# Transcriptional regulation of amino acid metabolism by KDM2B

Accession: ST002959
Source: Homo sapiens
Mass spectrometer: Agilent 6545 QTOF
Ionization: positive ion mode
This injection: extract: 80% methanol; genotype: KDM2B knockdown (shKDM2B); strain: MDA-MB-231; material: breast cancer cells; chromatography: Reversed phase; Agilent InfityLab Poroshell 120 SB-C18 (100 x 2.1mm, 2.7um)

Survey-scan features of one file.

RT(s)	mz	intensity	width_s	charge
549	344.254	1.1e6	5	1
549	257.092	2.5e5	5	-
549	692.984	1.7e5	6	3
549	562.248	6.3e5	3	-
549	809.904	5.6e5	5	1
549	648.728	3.8e5	3	-
549	648.126	3.1e5	5	1
549	814.156	2.2e5	5	-
549	570.762	1.8e5	4	2
550	810.156	7.2e5	3	2
550	648.326	5.6e5	4	-
550	648.528	5.2e5	4	-
550	114.055	3.0e5	13	-
550	648.927	2.3e5	5	-
550	250.128	1.8e5	9	-
551	190.180	8.1e5	6	-
551	278.194	7.0e5	6	-
551	189.129	6.2e5	5	-
551	107.086	5.5e5	6	-
551	1080.057	4.5e5	4	2
551	233.190	3.9e5	6	-
551	277.197	3.5e5	5	-
551	261.101	3.3e5	5	-
551	559.309	2.5e5	3	-
551	923.961	2.5e5	3	-
551	94.042	2.3e5	3	-
551	276.065	5.9e5	5	-
551	81.070	4.5e5	5	-
551	245.047	3.9e5	5	-
551	229.074	2.9e5	4	-
551	360.238	2.1e5	10	-
551	346.185	1.9e5	8	-
552	814.410	5.4e5	4	3
552	725.875	2.8e5	2	-
552	743.133	2.1e5	6	2
552	725.624	1.9e5	2	2
552	819.085	1.9e5	4	-
552	923.710	1.9e5	3	2
552	819.752	1.9e5	4	-
552	594.709	1.8e5	7	-
552	712.333	1.7e5	4	-
553	936.157	1.3e6	6	3
553	562.899	1.0e6	6	-
553	468.749	9.8e5	6	3
553	468.583	6.5e5	6	3
553	515.169	5.9e5	6	1
553	215.069	3.6e5	9	-
553	536.294	2.3e5	4	2
553	705.371	2.2e5	4	2
553	594.910	1.7e5	8	-
554	426.169	3.7e5	6	1
554	398.137	1.9e5	6	-
555	758.918	5.9e5	4	2
555	290.159	2.8e5	59	-
555	303.227	1.9e5	6	-
555	744.055	1.9e5	5	3
555	469.252	1.8e5	6	-
556	759.171	4.6e5	4	2
556	758.668	3.0e5	4	-
556	453.343	2.4e5	4	1
556	157.133	1.8e5	25	-
556	607.538	1.7e5	4	-
556	313.208	1.3e6	4	2
556	761.194	8.7e5	5	1
556	290.597	2.6e5	9	3
556	781.443	2.4e5	5	1
557	321.598	7.4e5	16	-
557	745.713	5.9e5	4	3
557	769.365	2.6e5	4	-
557	200.183	2.6e5	7	-
557	304.695	2.5e5	4	2
557	729.354	2.1e5	4	3
557	499.731	2.1e5	4	2
557	769.699	1.8e5	4	-
557	520.313	1.7e5	4	-
558	103.076	9.8e5	209	-
558	262.200	2.8e5	6	-
558	595.295	2.0e5	5	2
559	642.188	1.6e6	11	1
559	346.222	3.3e5	8	-
559	222.206	2.9e5	4	-
559	322.100	2.2e5	16	-
561	699.378	3.7e5	5	3
561	525.036	3.3e5	4	2
561	524.785	2.8e5	4	2
561	851.682	1.8e5	11	-
562	515.168	7.3e5	6	1
562	709.347	2.1e5	4	3
562	1121.990	1.9e5	4	-
563	355.220	2.9e5	4	2
563	1122.187	1.8e5	6	-
563	726.347	1.7e5	4	3
563	608.632	1.7e5	9	-
563	311.121	7.7e5	5	-
563	160.005	2.8e5	38	-
564	299.148	7.4e5	5	-
564	316.175	5.7e5	6	1
564	504.912	3.5e5	4	3
564	344.206	3.1e5	12	1
564	481.174	3.0e5	5	1
